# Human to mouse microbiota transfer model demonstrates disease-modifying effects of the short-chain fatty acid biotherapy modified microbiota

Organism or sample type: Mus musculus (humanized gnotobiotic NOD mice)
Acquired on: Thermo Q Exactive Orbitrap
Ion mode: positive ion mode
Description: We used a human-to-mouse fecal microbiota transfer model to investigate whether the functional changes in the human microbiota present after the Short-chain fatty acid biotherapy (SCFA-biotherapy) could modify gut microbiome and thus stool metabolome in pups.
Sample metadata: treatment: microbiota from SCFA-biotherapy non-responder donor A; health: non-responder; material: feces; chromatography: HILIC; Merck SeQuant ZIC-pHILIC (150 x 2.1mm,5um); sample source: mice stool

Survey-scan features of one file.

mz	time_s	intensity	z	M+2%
264.1450	584	3.3e6	-	-
175.0798	584	1.6e6	-	-
364.1596	584	1.4e6	-	-
342.1185	584	1.3e6	-	-
247.1084	585	4.9e6	-	-
239.1140	585	3.8e6	-	-
134.0814	585	2.1e6	-	-
249.0856	585	1.7e6	-	-
235.0717	585	1.4e6	-	-
329.0849	585	1.2e6	-	-
328.1581	585	1.2e6	-	-
189.0955	585	1.1e6	-	-
141.1137	585	1.1e6	-	-
168.0771	586	1.3e6	-	-
320.1138	586	1.1e6	-	-
239.1030	587	4.2e6	-	-
278.1024	587	2.3e6	-	-
202.0716	587	1.7e6	-	-
231.0977	587	1.3e6	-	-
315.1269	587	1.2e6	-	-
313.1767	587	1.1e6	-	-
192.0662	587	1.1e6	-	-
154.0977	588	4.4e6	-	-
237.1601	588	2.5e6	-	-
299.1606	588	2.5e6	-	-
345.1658	588	2.1e6	-	-
171.1132	588	2.0e6	-	-
166.1075	588	1.3e6	-	-
317.1346	588	1.1e6	-	-
293.1231	589	1.6e6	-	-
307.1412	589	1.5e6	-	-
306.1805	589	1.3e6	-	-
417.2022	589	1.2e6	-	-
245.0772	590	1.5e6	-	-
388.1865	590	1.1e6	-	-
142.0865	590	1.1e6	-	-
305.1711	591	4.7e6	-	-
311.1234	591	3.8e6	-	-
224.1284	591	2.9e6	-	-
183.0769	591	2.4e6	-	-
